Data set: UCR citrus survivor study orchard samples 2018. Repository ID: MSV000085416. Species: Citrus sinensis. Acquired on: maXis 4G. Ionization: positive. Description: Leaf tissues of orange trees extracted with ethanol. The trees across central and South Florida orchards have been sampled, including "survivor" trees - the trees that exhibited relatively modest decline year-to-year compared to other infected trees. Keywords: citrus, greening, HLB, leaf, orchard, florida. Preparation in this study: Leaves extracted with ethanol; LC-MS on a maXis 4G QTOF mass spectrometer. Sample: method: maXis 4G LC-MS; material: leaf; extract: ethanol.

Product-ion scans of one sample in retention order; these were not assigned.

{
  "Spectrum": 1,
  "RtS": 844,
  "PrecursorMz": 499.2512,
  "peak_mz": [497.241,496.248,339.183,327.182,295.153,281.153,252.132,251.130,249.103,239.092,215.128,190.014,177.085,147.078,138.059,137.056,124.049,123.040,99.077,95.012,90.975,81.070],
  "height": [100,17,14,15,22,14,15,15,15,22,14,14,15,15,15,20,14,48,14,14,14,16]
}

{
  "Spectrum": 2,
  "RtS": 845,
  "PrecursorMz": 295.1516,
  "peak_mz": [295.151,293.186,293.149,256.270,251.131,237.115,236.092,221.187,205.088,195.099,185.992,185.062,181.084,179.069,123.036],
  "height": [100,8,10,9,9,19,7,5,6,12,7,11,7,10,12]
}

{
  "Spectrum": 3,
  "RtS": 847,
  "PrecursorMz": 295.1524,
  "peak_mz": [295.152,293.170,281.056,253.065,238.113,237.109,235.130,222.112,205.165,205.084,195.105,180.114,179.067,177.090,163.074,158.965,158.099,149.061,123.039,108.057,99.111,90.978],
  "height": [100,14,11,9,12,61,30,11,11,12,35,9,44,10,17,15,9,12,9,12,10,18]
}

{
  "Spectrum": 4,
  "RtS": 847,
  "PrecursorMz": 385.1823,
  "peak_mz": [385.188,383.298,383.198,383.176,327.157,319.080,313.073,311.146,310.068,295.144,255.125,237.107,228.177,219.101,197.116,196.107,183.057,181.086,137.060,125.023,123.043,83.087],
  "height": [100,14,63,67,13,10,12,15,10,10,24,33,10,10,10,10,14,30,20,10,71,11]
}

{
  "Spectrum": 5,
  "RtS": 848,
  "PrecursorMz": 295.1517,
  "peak_mz": [295.154,293.171,293.135,276.137,252.058,247.100,238.109,237.110,236.076,235.120,234.141,227.950,223.092,195.096,194.100,181.082,179.104,179.070,165.057,135.042,125.013,111.007],
  "height": [100,10,34,6,10,7,12,29,6,16,7,4,11,15,7,7,6,16,9,4,8,8]
}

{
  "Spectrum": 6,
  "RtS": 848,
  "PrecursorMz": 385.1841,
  "peak_mz": [385.184,383.203,383.166,319.076,295.153,276.174,271.160,255.120,253.193,253.101,211.103,198.986,197.082,191.038,183.062,179.086,156.096,142.079,137.056,125.019,123.041,121.061],
  "height": [100,73,49,15,17,13,14,85,15,14,13,13,53,15,22,13,14,17,65,16,56,40]
}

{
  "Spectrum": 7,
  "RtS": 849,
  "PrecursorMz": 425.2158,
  "peak_mz": [425.214,423.241,423.198,379.115,363.222,351.225,295.148,293.135,279.156,253.072,251.089,237.118,223.091,209.081,203.108,193.085,179.068,137.057,125.022,123.040,122.074,121.061],
  "height": [92,68,100,20,16,18,18,30,17,17,19,41,26,16,22,17,20,23,20,39,16,23]
}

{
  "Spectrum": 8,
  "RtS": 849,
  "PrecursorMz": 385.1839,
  "peak_mz": [385.184,383.205,383.167,356.085,353.116,300.062,295.118,255.122,253.101,237.115,221.117,199.035,193.090,181.089,179.066,164.084,152.127,151.072,141.047,137.060,135.078,123.041],
  "height": [46,83,36,15,16,16,21,100,15,17,28,19,15,19,28,23,16,31,21,49,24,54]
}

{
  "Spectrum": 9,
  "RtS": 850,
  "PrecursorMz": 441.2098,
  "peak_mz": [439.284,439.209,367.184,366.935,334.138,323.205,306.811,293.136,237.152,237.112,235.132,231.074,209.077,193.081,187.087,181.086,162.098,138.063,137.056,135.042,125.024,123.041],
  "height": [30,91,26,32,25,29,23,30,24,43,57,23,32,33,23,46,22,23,27,26,23,100]
}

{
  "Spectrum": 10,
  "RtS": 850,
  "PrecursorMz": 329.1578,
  "peak_mz": [329.159,327.158,312.130,311.221,297.111,285.107,271.090,260.104,259.091,256.903,255.122,253.085,241.047,239.068,225.054,214.059,197.079,187.039,181.051,143.147,137.062,123.041],
  "height": [32,100,9,5,28,7,9,6,6,5,18,6,12,17,5,5,15,8,6,5,8,11]
}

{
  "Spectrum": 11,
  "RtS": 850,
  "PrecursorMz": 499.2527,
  "peak_mz": [499.252,497.302,497.233,465.255,460.426,353.180,339.172,333.269,311.143,253.146,251.237,237.116,235.121,223.101,209.079,191.070,181.083,179.077,168.099,152.078,123.041,83.087],
  "height": [100,22,46,11,13,12,12,11,20,11,12,18,14,13,28,11,12,14,14,16,28,11]
}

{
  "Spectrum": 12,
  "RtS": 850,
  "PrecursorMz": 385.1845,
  "peak_mz": [385.184,383.348,383.237,383.204,383.176,383.118,309.146,295.115,256.160,255.133,253.104,239.100,223.096,195.102,193.069,179.109,179.070,137.056,125.020,123.042,121.063,112.077],
  "height": [100,25,40,60,44,22,23,17,17,16,20,18,19,17,26,26,30,64,22,67,24,17]
}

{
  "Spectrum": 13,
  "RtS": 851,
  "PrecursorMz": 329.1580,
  "peak_mz": [329.162,327.158,286.112,285.111,271.100,253.101,245.880,241.050,239.069,226.106,225.097,225.051,211.080,208.910,197.076,194.078,183.057,177.057,137.135,129.070,109.078,96.050],
  "height": [58,100,7,14,28,12,5,8,12,6,6,5,7,5,11,5,7,6,6,5,5,5]
}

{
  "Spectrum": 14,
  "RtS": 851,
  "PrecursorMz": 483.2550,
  "peak_mz": [483.256,481.339,481.250,464.948,425.227,357.260,351.171,251.135,247.255,239.090,237.110,209.077,187.112,181.084,179.103,155.016,151.114,139.034,137.057,133.173,123.042,107.045],
  "height": [96,15,100,15,13,13,15,12,19,15,20,15,14,35,17,21,13,16,18,16,42,12]
}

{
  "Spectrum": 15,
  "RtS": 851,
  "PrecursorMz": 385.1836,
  "peak_mz": [385.181,383.205,383.146,323.133,322.317,321.071,311.145,255.118,243.175,239.121,237.115,234.127,223.094,221.123,197.112,183.068,181.080,155.064,149.058,137.057,123.045,121.063],
  "height": [100,33,12,8,8,8,13,16,9,8,20,7,9,10,9,10,18,15,7,35,9,16]
}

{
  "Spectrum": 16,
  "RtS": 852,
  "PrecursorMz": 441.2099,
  "peak_mz": [441.213,439.228,439.144,423.245,353.303,326.142,325.249,310.153,293.080,256.187,253.099,251.132,250.120,239.127,237.111,228.105,197.077,183.073,181.087,176.066,137.056,123.040],
  "height": [100,77,12,16,11,14,16,14,11,12,12,22,14,12,15,11,17,13,12,11,19,54]
}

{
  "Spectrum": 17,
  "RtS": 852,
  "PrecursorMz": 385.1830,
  "peak_mz": [385.184,383.271,383.199,383.169,321.318,311.150,295.154,255.123,237.113,235.142,221.115,211.097,183.059,180.070,179.103,179.067,177.088,165.052,164.082,137.058,123.041,121.063],
  "height": [100,12,50,60,8,13,12,21,16,9,8,9,11,9,16,8,15,9,8,18,30,14]
}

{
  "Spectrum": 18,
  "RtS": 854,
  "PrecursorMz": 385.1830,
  "peak_mz": [385.187,383.320,383.273,383.201,383.168,383.119,299.164,295.152,293.133,256.121,255.126,253.109,243.172,228.070,211.055,185.075,181.085,164.084,151.073,137.058,123.041,81.032],
  "height": [100,8,10,34,28,10,7,7,7,8,30,9,8,7,7,8,27,9,10,10,8,6]
}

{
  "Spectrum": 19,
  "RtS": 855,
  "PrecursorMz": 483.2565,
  "peak_mz": [483.253,481.279,481.240,335.238,333.218,310.175,297.132,295.152,237.115,224.071,221.079,209.079,195.101,194.094,181.085,169.054,163.071,140.078,138.127,137.056,123.043,122.914],
  "height": [100,42,53,20,17,19,20,35,23,16,25,19,16,17,19,16,34,16,20,22,26,19]
}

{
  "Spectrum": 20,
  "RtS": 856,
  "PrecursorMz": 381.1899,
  "peak_mz": [381.187,379.276,379.201,379.153,341.051,334.185,324.223,314.147,313.144,277.155,249.106,237.106,217.047,209.077,205.086,197.078,180.108,179.104,125.095,123.042,121.062,96.019],
  "height": [100,15,27,22,15,13,15,35,34,18,17,36,15,25,20,13,13,16,18,33,32,14]
}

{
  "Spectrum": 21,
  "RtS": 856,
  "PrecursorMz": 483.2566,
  "peak_mz": [483.256,481.260,481.215,381.182,333.206,295.219,295.152,252.102,251.127,241.039,239.079,238.112,237.104,223.094,209.078,193.081,181.085,166.065,165.084,137.104,131.073,123.039],
  "height": [80,100,47,18,18,17,49,20,27,15,19,17,23,32,20,31,24,16,24,15,19,22]
}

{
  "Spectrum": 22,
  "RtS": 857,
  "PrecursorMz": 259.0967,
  "peak_mz": [259.098,244.070,243.063,232.110,230.056,229.049,228.040,227.068,226.067,217.089,217.052,216.078,216.040,213.237,213.053,205.049,202.026,201.053,199.071,189.055,177.059,155.052],
  "height": [100,6,9,2,5,21,4,11,3,3,4,3,4,3,4,14,3,9,3,2,5,2]
}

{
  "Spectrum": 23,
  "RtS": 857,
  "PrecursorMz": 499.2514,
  "peak_mz": [499.244,497.278,497.237,496.240,469.315,371.202,363.208,325.168,323.147,293.135,269.130,237.107,226.945,223.092,195.106,193.090,181.084,137.056,132.988,123.043,123.003,94.044],
  "height": [67,47,100,21,15,14,14,14,16,22,20,17,15,24,20,32,36,36,13,32,13,14]
}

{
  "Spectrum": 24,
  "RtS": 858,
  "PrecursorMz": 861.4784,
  "peak_mz": [861.477,859.891,841.842,764.186,729.371,609.249,607.232,606.248,605.247,481.246,403.200,330.040,329.150,329.034,325.156,279.240,263.262,195.098,182.977,181.086,153.050,123.041],
  "height": [100,5,9,5,5,5,6,5,17,5,5,5,5,7,5,6,5,7,6,5,5,7]
}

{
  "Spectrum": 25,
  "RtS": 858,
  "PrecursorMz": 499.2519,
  "peak_mz": [499.250,497.282,497.229,496.398,496.178,463.007,384.255,371.216,369.192,351.221,311.185,307.161,295.111,255.118,253.107,239.245,235.135,191.071,180.074,137.056,123.049,121.062],
  "height": [100,29,48,18,14,16,15,15,17,13,14,13,21,18,30,14,13,26,22,16,34,24]
}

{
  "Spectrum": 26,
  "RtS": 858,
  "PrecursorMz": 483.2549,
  "peak_mz": [481.273,481.238,481.180,480.331,421.174,337.165,289.020,279.123,249.121,237.110,236.132,219.098,211.100,197.074,195.097,191.083,179.108,179.068,137.055,123.041,121.061,101.072],
  "height": [63,100,40,47,38,44,34,48,35,70,37,44,38,40,48,40,50,37,49,63,33,79]
}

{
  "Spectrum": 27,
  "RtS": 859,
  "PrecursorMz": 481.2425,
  "peak_mz": [481.243,479.312,479.267,479.218,419.214,407.182,405.299,351.140,293.141,289.105,255.234,251.074,238.112,237.107,215.022,209.082,195.103,181.085,177.089,177.028,123.082,123.039],
  "height": [100,56,68,81,32,45,34,33,85,32,38,50,53,38,34,53,46,37,35,36,32,75]
}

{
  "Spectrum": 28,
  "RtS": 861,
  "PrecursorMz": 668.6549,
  "peak_mz": [668.664,666.672,665.659,665.380,665.331,650.642,625.569,623.522,566.472,411.121,397.179,378.196,300.293,299.313,298.314,284.299,282.277,270.282,264.273,259.124,253.103,90.059],
  "height": [93,100,31,29,23,30,21,20,18,22,18,19,51,18,24,27,26,20,28,19,18,18]
}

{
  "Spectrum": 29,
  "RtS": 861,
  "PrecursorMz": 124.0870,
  "peak_mz": [124.087,90.119],
  "height": [100,6]
}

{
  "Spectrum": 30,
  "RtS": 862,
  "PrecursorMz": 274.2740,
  "peak_mz": [274.276,259.093,257.266,256.263,256.134,256.087,241.110,239.172,225.107,216.923,202.088,189.023,188.068,184.140,184.074,180.079,174.056,172.073,171.070,161.099,128.065,101.064],
  "height": [100,4,6,8,2,3,3,2,4,4,20,3,2,4,3,4,3,6,2,5,2,3]
}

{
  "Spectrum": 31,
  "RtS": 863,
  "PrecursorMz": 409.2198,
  "peak_mz": [409.222,407.214,407.168,391.224,369.111,365.234,347.220,319.161,295.151,279.159,277.190,265.113,229.122,222.124,197.079,195.102,194.135,193.095,181.086,137.065,125.023,123.045],
  "height": [56,100,17,20,13,16,15,25,19,32,14,16,14,13,19,31,14,18,37,21,19,20]
}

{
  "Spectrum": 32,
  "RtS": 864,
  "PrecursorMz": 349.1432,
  "peak_mz": [349.147,347.196,347.168,347.113,333.207,293.135,291.243,291.191,291.045,288.104,281.180,279.238,265.992,246.206,246.088,235.098,231.144,209.112,193.080,139.041,137.051,124.085],
  "height": [100,9,9,7,5,8,6,6,9,5,5,7,6,6,5,6,6,6,6,10,5,6]
}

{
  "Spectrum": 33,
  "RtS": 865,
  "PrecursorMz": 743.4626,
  "peak_mz": [743.472,741.678,741.627,729.558,632.418,619.474,617.457,615.351,598.513,596.488,499.246,474.443,439.197,379.175,369.185,337.270,297.143,203.102,197.077,148.998,123.040,121.103],
  "height": [100,29,28,22,19,21,42,18,21,18,29,18,23,22,19,24,21,20,54,49,34,29]
}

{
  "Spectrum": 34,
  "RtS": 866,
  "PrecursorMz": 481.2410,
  "peak_mz": [479.285,479.232,478.287,478.220,445.297,382.174,355.179,333.160,310.134,295.143,269.085,251.129,224.108,219.100,193.079,181.086,177.092,164.083,140.997,137.060,123.039,121.060],
  "height": [37,100,26,41,28,26,23,23,28,60,56,48,26,29,35,65,49,34,30,31,36,24]
}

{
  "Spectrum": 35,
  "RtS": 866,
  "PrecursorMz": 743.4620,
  "peak_mz": [743.459,741.675,741.659,741.586,741.294,740.720,740.674,617.459,567.134,559.365,485.128,424.208,353.150,325.159,307.141,237.111,223.092,195.108,194.996,183.060,148.997,123.044],
  "height": [100,13,13,14,13,18,12,20,11,11,11,13,14,19,12,17,12,14,17,24,23,19]
}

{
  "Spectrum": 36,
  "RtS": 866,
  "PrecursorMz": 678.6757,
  "peak_mz": [678.678,676.659,675.540,667.535,662.674,556.436,401.815,323.152,292.302,282.263,280.294,277.177,266.288,265.270,264.267,262.250,251.263,250.256,221.099,197.078,123.046,97.101],
  "height": [66,22,33,21,34,22,20,38,39,20,32,20,21,26,100,24,24,24,28,21,24,19]
}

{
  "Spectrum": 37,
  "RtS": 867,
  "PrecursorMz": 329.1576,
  "peak_mz": [327.159,298.113,297.109,286.117,285.115,271.098,258.960,253.098,244.110,241.086,239.062,227.068,211.072,197.081,181.085,156.086,138.064,137.058,125.036,123.040,118.879,101.073],
  "height": [100,26,32,11,63,26,13,14,11,25,17,28,12,19,18,11,14,37,13,18,13,12]
}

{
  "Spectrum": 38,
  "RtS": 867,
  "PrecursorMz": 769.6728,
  "peak_mz": [769.662,767.455,767.391,766.445,733.051,728.185,648.427,641.505,349.161,335.190,268.088,262.253,253.141,230.144,228.998,214.086,210.993,209.075,197.008,195.992,179.001,164.983],
  "height": [100,46,18,43,18,17,18,18,15,18,22,16,15,16,22,17,34,21,30,20,39,33]
}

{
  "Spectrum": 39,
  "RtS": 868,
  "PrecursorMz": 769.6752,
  "peak_mz": [769.673,767.653,767.476,767.343,766.731,766.448,499.281,467.244,455.223,447.364,425.217,339.038,283.109,278.145,253.102,229.004,201.096,196.972,180.984,180.003,179.000,153.021],
  "height": [80,17,100,17,18,58,16,21,15,16,23,15,23,18,20,43,18,21,34,21,88,16]
}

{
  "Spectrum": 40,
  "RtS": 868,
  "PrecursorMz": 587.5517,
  "peak_mz": [587.552,585.521,585.284,584.280,527.437,489.428,485.330,421.054,326.168,279.121,268.141,261.073,253.103,245.079,221.113,211.093,211.022,205.083,195.099,181.083,123.045,119.956],
  "height": [100,9,20,9,8,9,8,7,10,9,9,8,11,8,9,14,7,7,13,7,7,10]
}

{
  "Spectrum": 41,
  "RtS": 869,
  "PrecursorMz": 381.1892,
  "peak_mz": [381.193,379.237,379.176,321.174,313.144,253.105,251.124,249.113,239.090,237.112,210.081,209.085,197.077,193.079,187.042,184.980,177.092,165.092,137.057,118.972,103.001,93.032],
  "height": [83,15,100,17,43,31,19,11,22,30,13,36,13,27,13,11,12,11,18,14,12,12]
}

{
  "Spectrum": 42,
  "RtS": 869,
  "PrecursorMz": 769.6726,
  "peak_mz": [769.678,767.750,767.539,767.460,767.395,766.446,615.494,325.164,323.192,321.130,283.092,264.268,253.146,249.090,229.004,213.006,197.010,195.001,179.002,178.122,170.979,164.987],
  "height": [91,21,18,67,25,20,27,24,25,22,22,30,24,25,30,32,41,22,100,18,20,25]
}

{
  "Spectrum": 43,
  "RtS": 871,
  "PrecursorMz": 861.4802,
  "peak_mz": [861.474,858.692,857.800,857.487,847.307,795.560,609.259,607.241,605.245,604.510,535.363,461.330,423.237,415.416,389.252,351.196,329.027,302.120,264.264,193.090,182.969,137.059],
  "height": [100,9,9,8,6,6,8,13,15,6,7,7,6,8,11,7,13,7,8,8,7,8]
}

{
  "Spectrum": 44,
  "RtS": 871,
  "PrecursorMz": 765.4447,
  "peak_mz": [765.442,763.489,762.529,745.497,504.211,498.851,487.220,465.238,425.278,419.244,377.281,354.104,323.196,257.015,211.016,210.991,202.076,196.974,194.992,178.999,164.986,137.058],
  "height": [100,25,23,18,16,16,52,38,16,14,14,14,22,22,16,23,16,14,21,42,31,14]
}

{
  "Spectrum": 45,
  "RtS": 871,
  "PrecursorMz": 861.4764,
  "peak_mz": [861.474,858.997,858.542,858.130,857.728,840.850,607.232,605.245,583.256,574.765,481.325,441.242,427.219,420.933,405.352,341.059,327.147,311.961,278.200,198.966,177.087,168.951],
  "height": [100,11,11,9,12,9,10,28,14,10,9,11,10,9,11,12,9,10,12,21,9,11]
}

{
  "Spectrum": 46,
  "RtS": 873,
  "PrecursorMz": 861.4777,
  "peak_mz": [861.477,859.674,859.513,858.703,857.501,837.913,639.507,606.245,605.234,584.261,583.250,583.215,561.248,370.138,359.262,329.028,323.145,298.871,288.997,226.955,191.930,109.102],
  "height": [100,10,8,7,7,9,9,10,27,16,7,7,7,8,7,20,13,7,13,10,6,11]
}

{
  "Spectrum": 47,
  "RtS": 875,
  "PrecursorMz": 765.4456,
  "peak_mz": [765.446,762.503,487.217,456.221,430.913,377.278,362.926,326.370,324.195,323.197,280.890,226.953,216.926,211.012,200.950,197.013,179.003,170.980,158.966,148.996,101.071,90.978],
  "height": [100,26,17,12,26,9,9,12,11,29,10,51,14,11,12,13,18,14,25,12,19,21]
}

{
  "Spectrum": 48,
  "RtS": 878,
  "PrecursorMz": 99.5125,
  "peak_mz": [98.008,97.010,89.001,88.005,87.004,84.993,79.994,78.999],
  "height": [29,100,12,77,5,4,7,13]
}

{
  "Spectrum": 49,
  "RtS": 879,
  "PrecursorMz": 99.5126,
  "peak_mz": [98.007,97.010,89.003,88.004,84.998,83.996,79.998,78.999],
  "height": [62,94,50,100,4,5,13,24]
}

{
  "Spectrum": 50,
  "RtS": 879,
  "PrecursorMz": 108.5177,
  "peak_mz": [106.012,105.014,100.934,98.013,97.010,96.010,95.010,88.004,87.004,80.940,77.998,76.999,76.000],
  "height": [9,34,10,83,28,31,9,4,100,4,11,10,7]
}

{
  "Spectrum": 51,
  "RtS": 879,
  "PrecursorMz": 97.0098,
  "peak_mz": [97.010,94.009,88.004,87.005,79.001,77.998],
  "height": [100,12,78,26,26,14]
}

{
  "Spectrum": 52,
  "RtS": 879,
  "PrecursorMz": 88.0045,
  "peak_mz": [88.003,86.007,85.007,80.995,79.999,79.000,77.998],
  "height": [61,100,83,30,31,23,19]
}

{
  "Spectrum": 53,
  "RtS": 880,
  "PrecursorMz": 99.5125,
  "peak_mz": [98.007,97.010,96.011,93.002,89.003,88.005,87.005,83.997,79.998,78.999],
  "height": [51,100,6,8,38,83,15,11,11,30]
}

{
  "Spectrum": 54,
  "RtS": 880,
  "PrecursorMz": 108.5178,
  "peak_mz": [106.014,99.948,98.952,98.013,97.008,97.001,96.009,95.011,88.004,87.096,87.038,87.005,86.006,85.006,82.997,77.999,76.999],
  "height": [4,4,4,40,5,4,92,13,4,6,5,100,10,5,15,62,6]
}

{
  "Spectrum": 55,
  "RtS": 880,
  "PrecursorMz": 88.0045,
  "peak_mz": [88.005,86.006,85.007,84.003,77.999,75.078],
  "height": [8,100,32,26,24,34]
}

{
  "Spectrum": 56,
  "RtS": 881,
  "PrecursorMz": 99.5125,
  "peak_mz": [98.007,97.010,96.010,94.000,89.002,88.005,87.003,84.994,83.998,79.998,79.000,78.000],
  "height": [74,100,19,5,41,67,19,5,8,12,14,15]
}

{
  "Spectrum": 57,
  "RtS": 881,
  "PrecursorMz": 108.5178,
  "peak_mz": [105.014,99.949,98.017,97.008,96.010,95.012,87.004,86.007,81.999,77.999],
  "height": [6,7,13,7,45,4,100,10,5,20]
}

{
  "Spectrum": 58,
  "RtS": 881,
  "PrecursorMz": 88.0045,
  "peak_mz": [88.004,86.007,82.997,77.999],
  "height": [29,52,23,100]
}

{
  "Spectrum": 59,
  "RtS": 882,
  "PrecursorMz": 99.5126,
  "peak_mz": [98.003,97.952,97.010,96.010,93.003,89.002,88.005,87.004,84.999,84.944,82.995,81.937,79.994,79.000],
  "height": [24,7,92,39,17,25,100,68,9,5,9,6,8,17]
}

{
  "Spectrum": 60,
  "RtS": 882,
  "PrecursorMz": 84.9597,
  "peak_mz": [84.959,83.978],
  "height": [100,6]
}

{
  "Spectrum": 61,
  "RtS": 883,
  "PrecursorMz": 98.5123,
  "peak_mz": [97.007,96.010,88.004,87.003,86.010,82.999,81.938,79.998,79.019,77.999],
  "height": [41,60,52,100,8,7,5,6,7,37]
}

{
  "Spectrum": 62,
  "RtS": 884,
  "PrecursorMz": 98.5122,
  "peak_mz": [97.009,96.009,88.004,87.004,86.006,82.996,78.998,77.999],
  "height": [15,86,13,100,4,12,7,17]
}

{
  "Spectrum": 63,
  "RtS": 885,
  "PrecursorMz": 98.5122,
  "peak_mz": [97.010,96.010,87.004,82.997,77.999],
  "height": [20,57,100,6,16]
}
